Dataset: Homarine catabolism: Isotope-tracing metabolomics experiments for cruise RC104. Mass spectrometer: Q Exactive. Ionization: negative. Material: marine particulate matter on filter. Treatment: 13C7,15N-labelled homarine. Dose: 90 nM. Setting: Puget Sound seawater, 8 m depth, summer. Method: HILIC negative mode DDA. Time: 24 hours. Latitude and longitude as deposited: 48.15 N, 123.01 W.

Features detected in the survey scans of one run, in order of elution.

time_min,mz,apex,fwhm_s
10.84,130.0498,3.5e4,23
10.84,62.9841,2.4e4,32
10.84,92.0493,2.2e4,15
10.84,174.8278,1.8e4,17
10.84,197.9573,1.8e4,47
10.86,148.0635,2.1e4,7
10.86,132.9532,1.5e4,16
10.86,304.9864,1.5e4,22
10.88,108.9007,5.2e4,72
10.88,157.0097,4.6e4,19
10.88,157.0511,3.6e4,7
10.88,105.0446,3.3e4,10
10.88,93.0082,2.6e4,9
10.88,61.0141,1.8e4,107
10.90,92.0241,8.0e4,6
10.90,338.9658,7.1e4,23
10.90,145.0510,6.7e4,11
10.90,107.0432,5.2e4,6
10.90,131.0352,4.5e4,10
10.90,302.9892,2.8e4,23
10.90,189.0775,2.5e4,5
10.90,108.0191,2.1e4,20
10.90,354.9434,2.0e4,18
10.90,121.0396,1.7e4,8
10.90,224.0068,1.5e4,39
10.90,196.0644,1.5e4,13
10.90,190.0726,1.4e4,6
10.92,96.9859,2.6e4,40
10.92,200.9999,1.8e4,23
10.92,155.0142,1.5e4,12
10.94,61.1150,9.0e4,8
10.94,145.0608,5.0e4,20
10.94,161.0639,2.6e4,18
10.94,112.9980,2.5e4,55
10.94,61.0365,2.3e4,12
10.94,97.2155,2.2e4,14
10.94,121.0809,2.0e4,18
10.94,61.0032,2.0e4,18
10.94,154.0265,1.8e4,12
10.94,356.9405,1.6e4,22
10.94,97.9728,1.5e4,58
10.96,99.9689,6.5e4,59
10.96,211.2795,2.5e4,10
10.96,277.0929,2.4e4,20
10.96,201.0764,2.3e4,8
10.96,174.8280,2.2e4,12
10.96,262.7840,1.7e4,12
10.96,342.9602,1.6e4,20
10.96,293.0654,1.5e4,20
10.98,165.0774,5.3e4,25
10.98,199.0042,3.4e4,16
10.98,303.0017,3.4e4,15
10.98,116.0705,3.0e4,14
10.98,195.0350,1.9e4,8
11.00,149.0445,9.5e4,23
11.00,122.0843,6.7e4,23
11.00,165.0711,5.4e4,25
11.00,142.0499,4.0e4,13
11.00,232.0936,2.6e4,24
11.00,211.9762,1.7e4,17
11.00,116.0059,1.4e4,11
11.00,61.9781,1.4e4,6
11.02,116.0027,8.3e4,24
11.02,162.0762,8.0e4,19
11.02,345.1302,5.1e4,15
11.02,61.0361,3.9e4,25
11.02,193.0379,3.3e4,13
11.02,174.0763,2.7e4,19
11.02,96.9523,2.5e4,14
11.02,148.0701,2.4e4,24
11.02,164.0677,2.3e4,21
11.02,246.1093,2.0e4,29
11.02,111.9256,1.9e4,27
11.02,169.0080,1.9e4,18
11.02,305.0878,1.7e4,24
11.04,136.8906,1.0e5,88
11.04,162.0610,2.5e4,23
11.06,171.8298,3.9e4,16
11.06,148.0637,2.6e4,11
11.06,96.9861,2.4e4,16
11.06,172.9571,1.6e4,26
11.06,180.8588,1.5e4,51
11.08,236.1136,7.8e4,15
11.08,130.9951,6.5e4,18
11.08,273.1204,4.9e4,20
11.08,191.0190,3.9e4,17
11.08,96.9589,3.2e4,5
11.08,172.0719,3.2e4,14
11.08,150.8857,2.9e4,26
11.08,65.9973,2.3e4,16
11.08,150.8598,2.1e4,18
11.08,248.9732,1.4e4,11
11.10,92.9586,6.0e4,44
11.10,204.8248,3.8e4,23
11.10,202.8277,2.8e4,23
11.10,280.0699,2.2e4,15
11.10,199.0350,1.7e4,19
11.10,191.0554,1.6e4,17
11.10,377.0856,1.4e4,34
11.12,134.8825,7.0e4,22
11.12,116.0027,6.9e4,8
11.12,135.8937,3.8e4,22
11.12,179.0553,3.4e4,9
11.12,206.8218,2.4e4,29
11.12,191.0667,2.2e4,11
11.12,197.0378,2.2e4,12
11.12,256.7670,1.9e4,11
11.14,118.0498,8.7e4,11
11.14,112.9218,7.2e4,48
11.14,312.9083,4.7e4,13
11.14,245.1140,2.7e4,8
11.14,319.0063,2.4e4,10
11.14,102.0184,2.1e4,24
11.14,329.9226,1.7e4,7
11.14,344.0650,1.6e4,10
11.14,227.0226,1.6e4,12
11.14,61.0204,1.4e4,10
11.16,210.9312,6.4e4,16
11.16,223.0285,4.8e4,12
11.16,110.9333,4.7e4,35
11.16,312.1300,4.5e4,15
11.16,225.0255,4.2e4,16
11.16,171.0667,4.1e4,10
11.16,332.9161,2.8e4,6
11.16,132.8991,2.2e4,29
11.16,171.8878,2.0e4,28
11.16,72.9918,1.9e4,36
11.16,278.0730,1.7e4,13
11.16,161.9019,1.6e4,7
11.18,61.1149,9.8e4,11
11.18,166.8341,9.1e4,24
11.18,153.8676,5.3e4,44
11.18,141.0003,5.0e4,22
11.18,61.0163,4.0e4,9
11.18,159.8442,3.3e4,14
11.18,168.8312,3.0e4,26
11.18,152.8827,2.9e4,35
11.18,283.0299,2.4e4,9
11.18,305.0643,2.0e4,17
11.18,256.9940,2.0e4,13
11.18,189.8608,1.7e4,9
11.18,264.7810,1.6e4,23
11.18,209.9337,1.6e4,9
11.20,158.8458,1.1e5,37
11.20,110.9248,9.7e4,57
11.20,171.8311,6.8e4,14
11.20,166.8358,4.5e4,40
11.20,163.0426,4.4e4,11
11.20,186.9240,3.3e4,7
11.20,61.0172,3.0e4,35
11.20,172.8312,3.0e4,12
11.20,286.9119,2.3e4,17
11.22,128.8995,1.1e5,55
11.22,172.8293,9.9e4,20
11.22,161.8415,6.1e4,23
11.22,211.9462,5.7e4,5
11.22,193.8150,5.6e4,14
11.22,163.8385,4.7e4,18
11.22,174.8283,4.0e4,14
11.22,174.8387,3.0e4,20
11.22,138.8591,2.7e4,56
11.22,177.8440,2.4e4,17
11.22,179.8409,2.4e4,17
11.22,173.8849,2.0e4,19
11.22,176.8252,1.9e4,6
11.22,61.0037,1.7e4,19
11.22,118.9505,1.5e4,15
11.24,201.8015,1.1e5,9
11.24,166.8323,6.0e4,11
11.24,173.8282,2.6e4,20
11.24,185.0448,1.7e4,13
11.24,186.8586,1.4e4,9
11.26,214.0812,1.1e5,29
11.26,119.9458,8.9e4,6
11.26,187.8603,5.7e4,5
11.26,189.8573,4.4e4,5
11.26,211.2796,3.6e4,17
11.26,121.9429,3.4e4,5
11.28,116.0242,2.5e4,32
11.28,181.9652,1.8e4,15
11.30,120.0555,7.3e4,7
11.30,115.0388,6.8e4,17
11.30,96.9761,6.8e4,14
11.30,159.0665,5.0e4,5
11.30,123.0552,5.0e4,27
11.30,141.0159,2.4e4,19
11.30,108.0555,2.0e4,11
11.30,135.0553,2.0e4,13
11.30,216.0885,1.5e4,19
11.30,84.0191,1.5e4,20
11.33,175.0603,6.9e4,22
11.33,85.0282,5.0e4,37
11.33,94.9629,3.8e4,7
11.33,90.9323,2.9e4,69
11.33,330.0610,2.7e4,30
11.35,243.0983,7.7e4,14
11.35,208.9844,2.6e4,8
11.35,153.0160,1.8e4,14
11.37,166.0535,7.9e4,80
11.37,141.0003,6.7e4,42
